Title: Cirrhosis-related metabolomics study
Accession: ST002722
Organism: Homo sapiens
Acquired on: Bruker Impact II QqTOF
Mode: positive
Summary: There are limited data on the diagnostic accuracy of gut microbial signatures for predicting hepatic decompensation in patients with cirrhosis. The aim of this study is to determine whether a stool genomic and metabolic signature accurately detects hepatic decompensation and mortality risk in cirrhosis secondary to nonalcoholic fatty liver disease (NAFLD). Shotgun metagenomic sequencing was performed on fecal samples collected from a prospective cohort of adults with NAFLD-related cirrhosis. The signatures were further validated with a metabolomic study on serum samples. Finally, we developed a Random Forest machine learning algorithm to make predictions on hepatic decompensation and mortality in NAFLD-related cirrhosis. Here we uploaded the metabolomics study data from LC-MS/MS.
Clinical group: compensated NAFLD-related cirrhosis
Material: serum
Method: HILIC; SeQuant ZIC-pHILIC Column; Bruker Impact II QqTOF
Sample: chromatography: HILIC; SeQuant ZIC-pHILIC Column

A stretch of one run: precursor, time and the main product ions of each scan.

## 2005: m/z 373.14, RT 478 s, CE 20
Dominant [50-100%]: [187.08]
Intermediate [10-50%]: [76.04 84.05]
Minor [0-10%]: [169.07 188.08]

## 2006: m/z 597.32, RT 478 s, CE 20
Dominant [50-100%]: [187.08 313.28 393.25]
Intermediate [10-50%]: [155.02 394.25 597.32]

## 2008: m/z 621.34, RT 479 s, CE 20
Dominant [50-100%]: [187.08 337.28 417.25]
Intermediate [10-50%]: [155.02 263.25 339.30 419.26]

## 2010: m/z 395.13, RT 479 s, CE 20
Dominant [50-100%]: [155.02 209.06]

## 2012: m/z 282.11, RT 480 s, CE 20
Dominant [50-100%]: [73.03 282.11]

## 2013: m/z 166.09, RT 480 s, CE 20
Dominant [50-100%]: [120.09]

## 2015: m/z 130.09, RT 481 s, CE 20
Dominant [50-100%]: [84.08]
Intermediate [10-50%]: [130.09]
Minor [0-10%]: [82.07 84.05 85.09]

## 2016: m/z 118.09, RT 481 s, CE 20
Dominant [50-100%]: [118.09]

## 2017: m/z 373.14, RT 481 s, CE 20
Dominant [50-100%]: [187.08]
Intermediate [10-50%]: [76.04 84.05]
Minor [0-10%]: [188.08]

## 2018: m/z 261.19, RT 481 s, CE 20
Dominant [50-100%]: [144.11]
Intermediate [10-50%]: [118.09]
Minor [0-10%]: [130.09 145.11]

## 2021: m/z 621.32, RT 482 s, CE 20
Dominant [50-100%]: [155.02 187.08 337.28 417.25]
Intermediate [10-50%]: [263.24 339.30 418.25 419.27 621.32]

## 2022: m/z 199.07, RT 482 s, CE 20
Dominant [50-100%]: [144.11]

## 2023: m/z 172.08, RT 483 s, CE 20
Dominant [50-100%]: [114.06]

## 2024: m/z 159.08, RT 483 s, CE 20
Dominant [50-100%]: [158.12]

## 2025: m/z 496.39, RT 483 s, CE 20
Dominant [50-100%]: [104.11 184.08 496.35]
Minor [0-10%]: [86.10 105.12 185.08 258.12 478.34 479.34]

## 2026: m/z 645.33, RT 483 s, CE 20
Dominant [50-100%]: [459.25]

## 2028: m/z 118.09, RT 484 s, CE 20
Dominant [50-100%]: [118.09]

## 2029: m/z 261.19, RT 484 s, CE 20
Dominant [50-100%]: [144.11]
Intermediate [10-50%]: [118.09]
Minor [0-10%]: [145.11]

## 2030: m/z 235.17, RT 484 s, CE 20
Dominant [50-100%]: [118.09]
Minor [0-10%]: [119.09]

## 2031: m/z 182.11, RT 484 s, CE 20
Dominant [50-100%]: [69.04]

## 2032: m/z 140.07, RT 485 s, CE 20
Dominant [50-100%]: [84.08]

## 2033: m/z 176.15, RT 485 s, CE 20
Dominant [50-100%]: [118.09]
Minor [0-10%]: [119.09]

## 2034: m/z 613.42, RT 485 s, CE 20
Dominant [50-100%]: [496.35]
Intermediate [10-50%]: [497.35 613.43]

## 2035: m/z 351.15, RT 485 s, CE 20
Dominant [50-100%]: [187.08]
Intermediate [10-50%]: [76.04 84.05 118.09 188.08 235.17]

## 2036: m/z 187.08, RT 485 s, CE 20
Dominant [50-100%]: [84.05]
Intermediate [10-50%]: [76.04]
Minor [0-10%]: [85.05 99.06 187.08]

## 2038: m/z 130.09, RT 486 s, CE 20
Dominant [50-100%]: [84.08]
Intermediate [10-50%]: [130.09]
Minor [0-10%]: [82.07 84.05 85.09]

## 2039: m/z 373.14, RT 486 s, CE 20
Dominant [50-100%]: [187.08]
Intermediate [10-50%]: [76.04 84.05]
Minor [0-10%]: [169.07 188.08]

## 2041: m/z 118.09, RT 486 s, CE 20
Dominant [50-100%]: [118.09]

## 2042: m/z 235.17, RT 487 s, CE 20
Dominant [50-100%]: [118.09]
Minor [0-10%]: [119.09]

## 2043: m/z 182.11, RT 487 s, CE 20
Dominant [50-100%]: [69.04 129.06]

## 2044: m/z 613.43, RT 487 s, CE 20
Dominant [50-100%]: [496.35]
Intermediate [10-50%]: [497.36 613.42]

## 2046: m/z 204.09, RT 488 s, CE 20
Dominant [50-100%]: [84.05]
Intermediate [10-50%]: [76.04 144.11 187.08]
Minor [0-10%]: [85.05 141.07]

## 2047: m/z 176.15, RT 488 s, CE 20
Dominant [50-100%]: [118.09]
Minor [0-10%]: [119.09]

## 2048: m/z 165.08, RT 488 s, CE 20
Dominant [50-100%]: [120.09]

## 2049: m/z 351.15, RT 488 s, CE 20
Dominant [50-100%]: [118.09 187.08]
Intermediate [10-50%]: [84.05 235.17]
Minor [0-10%]: [76.04 119.10 188.08 236.17]

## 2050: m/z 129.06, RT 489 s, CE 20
Dominant [50-100%]: [84.08]
Minor [0-10%]: [82.07 84.05]

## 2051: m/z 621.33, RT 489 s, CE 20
Dominant [50-100%]: [187.08 337.28 417.25 419.27]

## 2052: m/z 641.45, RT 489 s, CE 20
Dominant [50-100%]: [524.38 641.45]

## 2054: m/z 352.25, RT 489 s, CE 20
Dominant [50-100%]: [118.09 187.08]
Intermediate [10-50%]: [84.05 235.17]
Minor [0-10%]: [76.04 119.09 188.08 236.18]

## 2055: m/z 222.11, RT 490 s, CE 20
Dominant [50-100%]: [138.06]
Intermediate [10-50%]: [96.05 126.06 144.07 186.08]

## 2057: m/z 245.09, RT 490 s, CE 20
Dominant [50-100%]: [84.05]
Intermediate [10-50%]: [76.04 118.09 125.04 155.05 179.05 187.08 191.05 209.07]

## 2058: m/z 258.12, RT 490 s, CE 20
Dominant [50-100%]: [144.11]
Intermediate [10-50%]: [118.09]
Minor [0-10%]: [84.05 130.06]

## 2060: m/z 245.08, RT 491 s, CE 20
Dominant [50-100%]: [84.05 118.09 125.04 187.08]
Intermediate [10-50%]: [155.05 209.06]

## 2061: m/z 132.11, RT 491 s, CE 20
Dominant [50-100%]: [84.08]
Intermediate [10-50%]: [130.09]

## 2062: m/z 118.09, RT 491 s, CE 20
Dominant [50-100%]: [118.09]

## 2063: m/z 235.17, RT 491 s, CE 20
Dominant [50-100%]: [118.09]
Minor [0-10%]: [119.09]

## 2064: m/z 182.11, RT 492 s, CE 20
Dominant [50-100%]: [69.04]

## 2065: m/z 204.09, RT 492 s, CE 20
Dominant [50-100%]: [84.05]
Intermediate [10-50%]: [76.04 187.08]
Minor [0-10%]: [138.06 144.11]

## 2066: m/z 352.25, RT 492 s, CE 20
Dominant [50-100%]: [118.09]
Intermediate [10-50%]: [84.05 187.08 235.17]
Minor [0-10%]: [76.04 119.09]

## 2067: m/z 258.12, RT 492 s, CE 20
Dominant [50-100%]: [144.11]
Intermediate [10-50%]: [84.05 118.09]
Minor [0-10%]: [130.06 241.09]

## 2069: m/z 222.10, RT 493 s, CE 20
Dominant [50-100%]: [138.06 144.07]
Intermediate [10-50%]: [96.05 126.06]

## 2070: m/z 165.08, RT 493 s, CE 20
Dominant [50-100%]: [120.09]

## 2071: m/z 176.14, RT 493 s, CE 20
Dominant [50-100%]: [118.09]
Minor [0-10%]: [119.09]

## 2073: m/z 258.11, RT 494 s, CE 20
Dominant [50-100%]: [84.05 144.11]
Intermediate [10-50%]: [118.09 130.06 241.09]

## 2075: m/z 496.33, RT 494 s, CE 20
Dominant [50-100%]: [104.11 184.08 496.35]
Minor [0-10%]: [86.10 105.12 185.08 258.12 313.28 478.34]

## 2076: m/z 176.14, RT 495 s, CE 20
Dominant [50-100%]: [118.09]
Minor [0-10%]: [119.09]

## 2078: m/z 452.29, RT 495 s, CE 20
Dominant [50-100%]: [155.02 337.28 339.30 417.25]
Intermediate [10-50%]: [95.09 98.99 109.11 173.03 263.24 265.26 338.28 340.30 418.25 419.26]
Minor [0-10%]: [135.12]

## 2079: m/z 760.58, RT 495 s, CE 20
Dominant [50-100%]: [184.08 758.58 760.59]

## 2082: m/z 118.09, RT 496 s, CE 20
Dominant [50-100%]: [118.09]
Minor [0-10%]: [72.08]

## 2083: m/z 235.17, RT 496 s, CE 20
Dominant [50-100%]: [118.09]
Minor [0-10%]: [119.09]
